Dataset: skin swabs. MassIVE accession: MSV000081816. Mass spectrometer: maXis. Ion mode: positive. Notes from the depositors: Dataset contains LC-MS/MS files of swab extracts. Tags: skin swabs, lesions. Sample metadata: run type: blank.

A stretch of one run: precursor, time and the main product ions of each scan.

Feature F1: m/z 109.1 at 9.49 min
    [98.9,60]
    [109.1,100]

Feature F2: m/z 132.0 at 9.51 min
    [99.5,10]
    [103.9,9]
    [106.0,6]
    [116.0,11]
    [122.0,100]
    [124.0,12]
    [131.9,7]
    [132.0,43]

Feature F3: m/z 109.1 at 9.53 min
    [98.9,27]
    [109.1,100]

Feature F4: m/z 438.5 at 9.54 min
    [175.1,2]
    [186.2,7]
    [228.1,12]
    [230.4,7]
    [269.1,8]
    [288.1,11]
    [356.0,7]
    [391.3,3]
    [396.0,5]
    [434.0,5]
    [438.5,100]

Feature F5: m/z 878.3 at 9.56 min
    [175.1,30]
    [196.1,38]
    [225.0,26]
    [228.1,26]
    [256.1,29]
    [350.0,24]
    [429.0,27]
    [519.1,27]
    [626.9,29]
    [778.9,36]
    [875.2,24]
    [878.1,38]
    [878.3,100]
    [878.7,28]

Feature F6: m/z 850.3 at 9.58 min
    [223.1,24]
    [267.0,34]
    [281.0,39]
    [285.0,26]
    [299.1,21]
    [341.0,40]
    [355.1,100]
    [356.1,43]
    [371.1,88]
    [372.1,28]
    [445.1,32]
    [808.0,25]
    [850.1,22]
    [850.2,37]

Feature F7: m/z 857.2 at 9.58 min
    [246.8,18]
    [333.2,25]
    [334.2,16]
    [355.1,68]
    [372.1,24]
    [373.1,22]
    [374.1,21]
    [380.3,18]
    [429.1,16]
    [741.5,20]
    [741.5,17]
    [855.2,100]
    [855.3,17]
    [857.2,58]

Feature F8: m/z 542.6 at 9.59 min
    [80.9,11]
    [149.0,10]
    [219.1,10]
    [228.1,13]
    [262.1,16]
    [284.3,10]
    [365.1,13]
    [376.2,7]
    [480.8,10]
    [488.2,8]
    [499.3,10]
    [528.1,9]
    [542.5,7]
    [542.6,100]

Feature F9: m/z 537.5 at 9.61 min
    [190.0,22]
    [282.3,100]
    [299.3,18]
    [300.3,16]
    [309.1,22]
    [365.2,22]
    [408.8,19]
    [455.0,15]
    [477.0,17]
    [488.8,17]
    [498.3,17]
    [500.4,23]
    [537.5,51]
    [537.6,24]

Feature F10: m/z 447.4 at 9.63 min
    [162.9,25]
    [183.2,50]
    [195.0,35]
    [228.1,100]
    [230.1,21]
    [286.1,26]
    [369.4,30]
    [406.0,27]
    [429.1,24]
    [441.9,25]
    [445.1,19]
    [447.2,25]
    [447.3,23]
    [447.4,26]

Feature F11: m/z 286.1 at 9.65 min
    [172.0,16]
    [178.9,4]
    [228.1,100]
    [228.2,3]
    [229.1,15]
    [229.6,5]
    [263.9,15]
    [270.3,15]
    [286.2,4]

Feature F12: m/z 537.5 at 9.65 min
    [99.0,27]
    [226.0,24]
    [265.0,26]
    [281.3,60]
    [282.2,27]
    [282.3,100]
    [288.8,26]
    [290.1,32]
    [299.3,63]
    [381.8,25]
    [471.8,29]
    [534.1,25]
    [537.5,95]
    [537.6,26]

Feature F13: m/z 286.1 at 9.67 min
    [80.9,32]
    [203.9,19]
    [228.1,100]
    [229.1,54]
    [230.1,30]
    [286.1,30]

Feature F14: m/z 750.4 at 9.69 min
    [299.0,4]
    [331.1,8]
    [471.2,5]
    [653.3,4]
    [654.3,4]
    [693.3,22]
    [694.3,9]
    [695.3,14]
    [696.4,4]
    [709.4,100]
    [710.4,49]
    [711.4,53]
    [712.4,17]
    [750.4,41]

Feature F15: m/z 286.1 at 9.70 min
    [169.9,10]
    [220.9,11]
    [228.1,100]
    [229.1,10]
    [240.5,3]
    [251.2,10]
    [282.0,11]
    [286.1,11]

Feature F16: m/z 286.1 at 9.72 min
    [82.9,23]
    [224.9,22]
    [228.1,100]
    [229.1,17]
    [229.3,10]
    [249.1,16]
    [267.2,15]
    [271.1,16]
    [284.3,15]
    [286.1,18]
    [286.1,23]

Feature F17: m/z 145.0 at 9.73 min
    [104.0,16]
    [104.0,1]
    [105.0,1]
    [106.0,1]
    [122.0,64]
    [132.0,38]
    [133.0,1]
    [145.0,100]
    [145.0,1]

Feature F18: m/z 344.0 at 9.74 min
    [108.0,25]
    [183.0,7]
    [228.1,100]
    [228.2,5]
    [229.1,7]
    [234.1,23]
    [299.1,30]
    [305.0,25]
    [342.0,31]

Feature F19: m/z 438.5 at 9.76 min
    [82.9,4]
    [282.3,9]
    [320.0,10]
    [422.4,11]
    [426.4,11]
    [438.2,5]
    [438.5,100]

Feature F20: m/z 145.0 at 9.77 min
    [104.0,10]
    [122.0,63]
    [123.0,1]
    [124.0,1]
    [132.0,26]
    [133.0,1]
    [145.0,100]

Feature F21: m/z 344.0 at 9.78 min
    [135.1,4]
    [188.1,24]
    [226.1,10]
    [228.1,17]
    [228.1,100]
    [228.4,4]
    [229.1,15]
    [342.3,11]

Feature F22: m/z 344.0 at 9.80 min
    [101.4,4]
    [131.1,19]
    [196.4,4]
    [228.1,13]
    [228.1,100]
    [229.1,26]
    [259.1,22]
    [261.1,15]
    [284.1,10]
    [319.3,16]
    [342.3,12]
    [342.3,9]

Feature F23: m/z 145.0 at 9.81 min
    [104.0,21]
    [104.0,1]
    [122.0,61]
    [122.0,1]
    [123.0,1]
    [124.0,1]
    [132.0,31]
    [134.0,1]
    [145.0,100]

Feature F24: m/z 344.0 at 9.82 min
    [160.1,24]
    [201.1,22]
    [228.1,100]
    [229.1,17]
    [267.1,9]

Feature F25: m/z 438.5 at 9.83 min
    [113.1,2]
    [125.1,7]
    [237.1,7]
    [284.1,8]
    [297.0,12]
    [298.5,2]
    [321.3,5]
    [376.3,4]
    [400.2,5]
    [401.0,6]
    [436.4,12]
    [438.2,11]
    [438.5,100]

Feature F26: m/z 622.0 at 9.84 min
    [152.0,8]
    [226.0,12]
    [228.1,9]
    [229.0,8]
    [289.9,10]
    [333.9,10]
    [353.9,9]
    [457.0,8]
    [478.0,9]
    [481.0,10]
    [540.0,17]
    [558.0,10]
    [622.0,100]
    [622.2,13]

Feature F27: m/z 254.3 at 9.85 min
    [81.0,21]
    [97.1,25]
    [111.1,56]
    [196.9,40]
    [212.2,22]
    [254.1,28]
    [254.2,100]

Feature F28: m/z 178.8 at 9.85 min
    [136.1,40]
    [179.1,100]

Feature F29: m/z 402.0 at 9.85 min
    [80.9,20]
    [96.1,27]
    [185.0,11]
    [228.1,100]
    [233.1,28]
    [256.2,7]
    [256.3,4]
    [323.3,18]
    [343.2,10]
    [375.1,23]
    [402.0,6]
    [402.2,4]

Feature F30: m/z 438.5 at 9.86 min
    [101.1,13]
    [127.1,13]
    [165.2,11]
    [221.2,12]
    [228.1,12]
    [279.8,7]
    [298.8,7]
    [302.1,8]
    [341.1,8]
    [359.0,11]
    [396.9,8]
    [400.2,10]
    [423.3,12]
    [438.5,100]

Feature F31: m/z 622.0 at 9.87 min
    [148.0,14]
    [228.1,16]
    [287.9,17]
    [290.9,14]
    [299.1,20]
    [312.1,11]
    [372.8,13]
    [394.0,18]
    [525.3,11]
    [540.0,34]
    [561.3,17]
    [561.5,13]
    [583.2,8]
    [622.0,100]

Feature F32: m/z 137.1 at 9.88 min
    [80.9,31]
    [108.1,39]
    [115.0,6]
    [119.1,30]
    [137.1,19]
    [137.1,44]
    [137.1,100]

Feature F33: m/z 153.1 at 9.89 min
    [110.1,26]
    [153.0,9]
    [153.1,100]

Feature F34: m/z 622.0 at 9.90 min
    [184.0,12]
    [193.1,10]
    [228.1,14]
    [245.9,9]
    [254.8,9]
    [288.0,11]
    [314.2,9]
    [412.0,11]
    [452.8,9]
    [503.9,9]
    [540.0,14]
    [566.5,9]
    [619.4,13]
    [622.0,100]

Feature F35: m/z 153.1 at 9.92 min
    [152.1,5]
    [152.1,5]
    [153.1,5]
    [153.1,11]
    [153.1,100]

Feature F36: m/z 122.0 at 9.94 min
    [95.1,1]
    [104.0,8]
    [104.1,1]
    [105.0,1]
    [106.0,1]
    [121.9,1]
    [122.0,100]
    [122.0,2]
    [122.1,8]

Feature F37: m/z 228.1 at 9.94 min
    [91.0,60]
    [91.0,22]
    [159.0,52]
    [165.0,17]
    [177.0,54]
    [184.2,25]
    [187.0,34]
    [200.0,32]
    [201.0,16]
    [205.0,17]
    [211.1,16]
    [214.1,18]
    [228.0,15]
    [228.1,100]

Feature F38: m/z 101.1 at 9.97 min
    [91.5,5]
    [92.0,7]
    [100.9,3]
    [101.0,4]
    [101.1,100]
    [101.1,3]
    [101.3,3]

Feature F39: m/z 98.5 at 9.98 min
    [74.9,3]
    [78.0,11]
    [81.9,4]
    [83.0,11]
    [86.5,3]
    [87.0,34]
    [88.0,8]
    [89.5,43]
    [90.0,6]
    [90.5,7]
    [90.9,5]
    [96.0,6]
    [97.0,11]
    [98.5,100]

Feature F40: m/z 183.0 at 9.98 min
    [97.0,3]
    [98.0,50]
    [114.0,17]
    [118.0,2]
    [132.0,2]
    [139.0,3]
    [141.0,9]
    [142.0,100]
    [143.0,3]
    [144.0,2]
    [159.0,3]
    [160.0,54]
    [162.0,2]
    [183.0,30]

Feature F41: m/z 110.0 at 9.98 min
    [78.0,4]
    [86.5,3]
    [87.0,9]
    [88.5,2]
    [89.0,5]
    [89.5,30]
    [90.5,6]
    [97.5,2]
    [98.0,9]
    [98.5,100]
    [99.0,7]
    [99.5,21]
    [108.5,6]
    [110.0,59]

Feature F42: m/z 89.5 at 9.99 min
    [78.0,25]
    [78.5,4]
    [81.9,5]
    [83.0,16]
    [86.5,8]
    [87.0,100]
    [87.5,7]
    [88.0,8]
    [89.4,2]
    [89.5,19]

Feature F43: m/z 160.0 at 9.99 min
    [96.0,25]
    [96.9,18]
    [98.0,89]
    [114.0,79]
    [116.0,42]
    [118.9,17]
    [130.9,21]
    [132.0,31]
    [136.0,18]
    [141.0,24]
    [142.0,100]
    [143.0,24]
    [156.0,25]
    [160.0,59]

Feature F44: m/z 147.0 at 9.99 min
    [86.9,5]
    [102.0,6]
    [106.0,8]
    [120.0,17]
    [123.0,8]
    [124.0,45]
    [127.9,5]
    [130.0,11]
    [132.0,6]
    [134.0,33]
    [141.0,5]
    [143.0,13]
    [145.0,5]
    [147.0,100]

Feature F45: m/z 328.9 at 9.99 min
    [172.9,64]
    [190.9,14]
    [200.9,12]
    [202.9,43]
    [218.9,14]
    [226.9,12]
    [236.9,12]
    [246.9,100]
    [254.9,12]
    [264.9,70]
    [282.9,65]
    [287.9,36]
    [305.9,55]
    [328.9,13]

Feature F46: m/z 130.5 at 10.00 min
    [87.5,21]
    [89.0,21]
    [90.5,100]
    [90.9,32]
    [98.5,58]
    [99.5,59]
    [108.5,47]
    [110.0,27]
    [112.0,34]
    [114.0,48]
    [118.0,21]
    [119.0,43]
    [120.0,65]
    [122.0,23]

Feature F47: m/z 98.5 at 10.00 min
    [78.0,12]
    [83.0,5]
    [86.3,1]
    [87.0,20]
    [87.5,6]
    [88.0,7]
    [89.5,33]
    [90.0,3]
    [90.5,7]
    [91.0,1]
    [96.0,8]
    [97.0,1]
    [97.0,2]
    [98.5,100]

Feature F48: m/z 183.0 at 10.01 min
    [98.0,44]
    [114.0,9]
    [132.0,2]
    [139.0,4]
    [141.0,2]
    [142.0,100]
    [142.0,2]
    [143.0,5]
    [155.0,2]
    [160.0,51]
    [161.0,3]
    [162.0,2]
    [178.0,2]
    [183.0,30]

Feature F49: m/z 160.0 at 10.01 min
    [98.0,100]
    [100.0,13]
    [106.9,11]
    [113.0,11]
    [115.0,11]
    [116.0,58]
    [117.9,9]
    [117.9,22]
    [127.9,12]
    [129.0,14]
    [132.0,9]
    [142.0,62]
    [155.0,10]
    [160.0,44]
